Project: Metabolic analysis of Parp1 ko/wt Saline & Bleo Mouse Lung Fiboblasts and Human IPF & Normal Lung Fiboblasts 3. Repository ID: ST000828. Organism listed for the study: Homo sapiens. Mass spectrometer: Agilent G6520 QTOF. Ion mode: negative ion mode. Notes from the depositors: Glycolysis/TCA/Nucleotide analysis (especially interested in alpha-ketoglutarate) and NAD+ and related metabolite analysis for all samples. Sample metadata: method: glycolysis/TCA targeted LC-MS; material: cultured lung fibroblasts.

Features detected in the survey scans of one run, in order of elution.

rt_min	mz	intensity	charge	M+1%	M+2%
8.83	136.891	6.3e2	-	-	-
8.83	276.051	6.3e2	-	-	-
8.85	325.018	1.1e3	-	-	-
8.85	235.110	1.1e3	-	-	-
8.85	391.283	9.0e2	-	-	-
8.85	802.557	8.7e2	-	-	-
8.85	248.044	8.0e2	-	-	-
8.85	311.168	7.7e2	-	-	-
8.85	263.051	7.7e2	-	-	-
8.85	286.175	6.3e2	-	-	-
8.85	192.191	6.0e2	-	-	-
8.88	343.089	1.3e3	-	-	-
8.88	271.085	7.5e2	-	-	-
8.88	256.000	6.9e2	-	-	-
8.88	303.232	6.5e2	-	-	-
8.90	215.033	1.4e3	-	-	-
8.90	240.021	9.9e2	-	-	-
8.90	177.040	9.4e2	-	-	-
8.90	250.034	7.9e2	-	-	-
8.90	698.619	6.2e2	-	-	-
8.92	339.030	1.3e3	-	-	-
8.92	323.105	1.1e3	-	-	-
8.92	837.547	8.6e2	-	-	-
8.92	304.053	6.0e2	-	-	-
8.93	208.072	9.7e2	-	-	-
8.93	176.988	9.0e2	-	-	-
8.93	183.005	7.4e2	-	-	-
8.93	968.993	7.4e2	-	-	-
8.93	181.002	5.9e2	-	-	-
8.95	325.024	1.6e3	-	-	-
8.95	172.099	9.9e2	-	-	-
8.95	178.036	6.6e2	-	-	-
8.95	348.149	6.1e2	-	-	-
8.97	352.107	8.1e2	-	-	-
8.97	267.222	6.5e2	-	-	-
8.98	327.026	1.0e3	-	-	-
8.98	208.934	7.6e2	-	-	-
8.98	278.047	6.7e2	-	-	-
9.00	201.120	1.0e3	-	-	-
9.00	274.053	9.7e2	-	-	-
9.00	202.048	9.3e2	-	-	-
9.00	267.225	7.6e2	-	-	-
9.00	216.044	6.4e2	-	-	-
9.02	262.067	1.3e3	-	-	-
9.02	201.123	1.2e3	-	-	-
9.02	117.055	1.1e3	-	-	-
9.02	383.122	7.2e2	-	-	-
9.02	406.150	6.2e2	-	-	-
9.02	329.188	6.0e2	-	-	-
9.03	339.035	1.2e3	-	-	-
9.03	343.084	7.0e2	-	-	-
9.03	187.130	5.9e2	-	-	-
9.05	399.098	1.1e3	-	-	-
9.05	1008.000	9.4e2	-	-	-
9.05	269.077	7.2e2	-	-	-
9.05	98.061	6.6e2	-	-	-
9.07	248.044	1.0e3	-	-	-
9.07	171.053	6.2e2	-	-	-
9.08	223.019	1.3e3	-	-	-
9.08	299.002	1.1e3	-	-	-
9.08	603.957	7.5e2	-	-	-
9.08	183.007	6.8e2	-	-	-
9.10	228.160	1.6e3	-	-	-
9.10	158.082	1.1e3	-	-	-
9.10	392.135	8.9e2	-	-	-
9.10	218.021	7.4e2	-	-	-
9.10	303.228	6.2e2	-	-	-
9.12	182.071	1.6e3	-	-	-
9.12	347.007	1.1e3	-	-	-
9.12	255.997	9.9e2	-	-	-
9.13	143.069	8.0e2	-	-	-
9.13	539.137	6.0e2	-	-	-
9.13	225.082	5.9e2	-	-	-
9.15	284.268	1.6e3	-	-	-
9.15	215.038	9.2e2	-	-	-
9.15	345.081	7.2e2	-	-	-
9.15	417.071	6.3e2	-	-	-
9.15	343.030	5.7e2	-	-	-
9.17	341.016	7.1e2	-	-	-
9.18	177.037	1.0e3	-	-	-
9.18	286.099	7.4e2	-	-	-
9.18	305.245	6.5e2	-	-	-
9.20	197.940	6.7e2	-	-	-
9.20	725.510	5.9e2	-	-	-
9.22	897.014	9.8e2	-	-	-
9.22	909.053	6.4e2	-	-	-
9.22	828.983	6.0e2	-	-	-
9.23	275.101	9.6e2	-	-	-
9.23	183.961	8.9e2	-	-	-
9.23	1005.005	5.9e2	-	-	-
9.25	183.011	9.5e2	-	-	-
9.25	345.086	8.0e2	-	-	-
9.27	221.091	1.3e3	-	-	-
9.27	208.069	8.9e2	-	-	-
9.28	231.133	1.4e3	-	-	-
9.28	174.991	9.1e2	-	-	-
9.28	173.116	7.0e2	-	-	-
9.30	215.039	7.9e2	-	-	-
9.30	521.031	5.7e2	-	-	-
9.32	271.078	8.2e2	-	-	-
